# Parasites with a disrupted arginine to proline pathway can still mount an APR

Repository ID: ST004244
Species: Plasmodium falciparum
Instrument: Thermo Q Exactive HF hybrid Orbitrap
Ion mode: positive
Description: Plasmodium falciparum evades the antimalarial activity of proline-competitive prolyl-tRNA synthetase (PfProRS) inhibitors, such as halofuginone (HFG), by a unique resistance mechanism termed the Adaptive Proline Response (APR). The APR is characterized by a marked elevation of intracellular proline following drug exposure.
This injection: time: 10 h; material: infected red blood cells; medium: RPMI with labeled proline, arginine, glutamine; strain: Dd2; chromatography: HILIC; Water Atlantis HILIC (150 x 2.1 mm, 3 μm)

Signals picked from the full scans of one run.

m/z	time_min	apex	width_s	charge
130.159	15.43	8.0e5	3	-
167.013	15.43	4.4e5	4	-
216.085	15.43	1.9e6	3	-
141.000	15.43	1.0e6	4	-
231.116	15.44	1.3e6	3	-
144.982	15.45	5.3e5	1	-
167.013	15.45	4.4e5	1	-
100.076	15.45	3.6e6	2	-
141.958	15.45	1.6e6	2	-
125.986	15.45	1.4e6	2	-
187.225	15.46	1.5e6	2	-
199.189	15.46	6.6e5	1	-
118.065	15.46	7.1e5	3	-
130.159	15.47	7.4e5	2	-
216.085	15.47	2.0e6	2	-
182.985	15.48	1.3e6	1	-
167.013	15.48	5.0e5	3	-
100.076	15.49	3.6e6	3	-
141.959	15.49	1.8e6	4	-
74.096	15.49	7.4e5	2	-
215.089	15.50	3.8e5	31	-
141.000	15.50	1.1e6	3	-
74.096	15.51	7.5e5	1	-
130.159	15.52	7.1e5	3	-
74.096	15.52	6.7e5	2	-
167.013	15.52	4.8e5	2	-
118.086	15.53	1.1e6	4	-
125.986	15.53	1.4e6	2	-
130.159	15.53	7.9e5	3	-
167.013	15.53	4.6e5	7	-
141.959	15.54	1.9e6	2	-
125.986	15.54	1.4e6	3	-
144.982	15.54	5.5e5	7	-
182.985	15.55	1.3e6	2	-
214.092	15.56	9.9e5	1	-
199.189	15.56	7.1e5	3	-
84.960	15.56	5.8e5	4	-
163.133	15.56	9.3e5	4	-
124.087	15.56	4.1e5	4	-
118.065	15.57	7.0e5	3	-
216.085	15.57	1.9e6	4	-
187.225	15.57	1.6e6	1	-
100.076	15.57	3.6e6	6	1
141.958	15.58	1.7e6	1	-
182.985	15.58	1.2e6	1	-
196.170	15.58	3.7e6	7	1
118.086	15.58	1.1e6	1	-
172.133	15.58	9.3e5	11	-
144.982	15.59	5.6e5	3	-
84.960	15.59	5.5e5	2	-
214.085	15.60	3.9e5	2	-
130.159	15.60	7.5e5	2	-
141.958	15.61	1.7e6	2	-
118.065	15.61	6.9e5	3	-
84.960	15.61	5.7e5	2	-
100.075	15.62	3.6e6	2	-
118.086	15.62	1.1e6	3	-
100.075	15.62	3.7e6	2	-
141.958	15.62	1.9e6	5	-
125.986	15.62	1.4e6	2	-
118.065	15.62	6.9e5	2	-
214.094	15.63	4.0e5	4	-
84.960	15.63	5.2e5	1	-
100.075	15.64	3.6e6	2	-
216.085	15.64	2.0e6	4	-
167.013	15.65	5.0e5	3	-
144.982	15.66	5.4e5	3	-
100.076	15.66	3.4e6	1	-
130.159	15.66	8.4e5	2	-
118.065	15.67	6.9e5	2	-
125.986	15.67	1.4e6	3	-
124.087	15.67	4.0e5	4	-
196.170	15.68	3.6e6	3	1
141.000	15.68	9.9e5	4	-
84.960	15.68	5.9e5	3	-
144.982	15.68	5.6e5	1	-
118.086	15.69	1.1e6	2	-
74.096	15.69	7.5e5	2	-
100.075	15.69	3.7e6	3	1
118.065	15.70	7.0e5	2	-
100.075	15.71	3.2e6	1	-
187.225	15.71	1.5e6	2	-
125.986	15.71	1.5e6	2	-
118.086	15.71	1.1e6	1	-
172.133	15.71	1.0e6	18	-
130.159	15.71	7.9e5	3	-
118.065	15.71	6.8e5	2	-
144.982	15.71	5.9e5	2	-
167.013	15.71	4.9e5	1	-
216.085	15.72	1.8e6	2	-
100.075	15.73	3.6e6	3	-
84.960	15.73	5.9e5	3	-
118.086	15.75	1.1e6	4	-
144.982	15.75	5.7e5	4	-
196.169	15.75	3.6e6	4	-
141.958	15.75	1.9e6	6	-
163.133	15.75	8.2e5	4	-
130.159	15.75	7.6e5	3	-
118.065	15.75	7.3e5	3	-
199.188	15.75	7.0e5	2	1
167.013	15.75	4.8e5	2	-
159.969	15.76	3.9e5	10	1
216.085	15.77	1.9e6	2	-
100.075	15.77	3.6e6	2	-
163.133	15.78	7.9e5	2	-
84.960	15.78	5.5e5	2	-
196.169	15.79	3.6e6	1	-
216.085	15.79	1.8e6	1	-
100.076	15.80	3.3e6	1	-
163.133	15.82	7.8e5	4	-
74.096	15.83	8.0e5	8	-
130.159	15.83	7.6e5	4	-
194.115	15.83	5.5e5	31	-
196.170	15.84	3.7e6	8	1
187.225	15.84	1.7e6	10	-
279.093	15.84	1.7e6	32	-
125.986	15.84	1.5e6	3	-
182.985	15.84	1.4e6	25	-
118.086	15.84	1.2e6	3	-
199.188	15.84	7.0e5	3	-
167.013	15.84	5.1e5	6	-
124.087	15.84	4.1e5	7	-
100.075	15.86	3.7e6	3	-
216.085	15.86	1.9e6	4	-
141.958	15.86	1.8e6	4	-
125.986	15.86	1.4e6	2	-
118.086	15.86	1.1e6	3	-
118.065	15.86	7.1e5	6	-
84.960	15.86	5.9e5	3	-
141.000	15.87	1.1e6	12	-
141.958	15.88	1.9e6	5	-
199.188	15.88	7.0e5	4	-
125.986	15.90	1.4e6	2	-
130.159	15.90	8.3e5	2	-
84.960	15.90	6.1e5	3	-
100.076	15.90	3.6e6	1	-
118.086	15.90	1.2e6	4	-
118.065	15.90	7.0e5	3	-
74.096	15.92	7.6e5	4	-
141.000	15.93	8.3e5	1	-
163.133	15.93	7.6e5	7	-
216.085	15.94	2.1e6	5	-
84.960	15.94	6.6e5	3	-
141.000	15.95	1.1e6	2	1
144.982	15.96	5.8e5	7	-
100.075	15.96	3.7e6	2	-
124.087	15.96	4.0e5	4	-
187.225	15.96	1.5e6	2	-
158.027	15.97	1.9e6	2	-
118.065	15.97	7.4e5	2	-
141.000	15.98	1.0e6	2	-
118.065	15.99	7.5e5	1	-
167.013	15.99	4.3e5	2	-
130.159	15.99	7.8e5	2	-
74.096	15.99	7.0e5	1	-
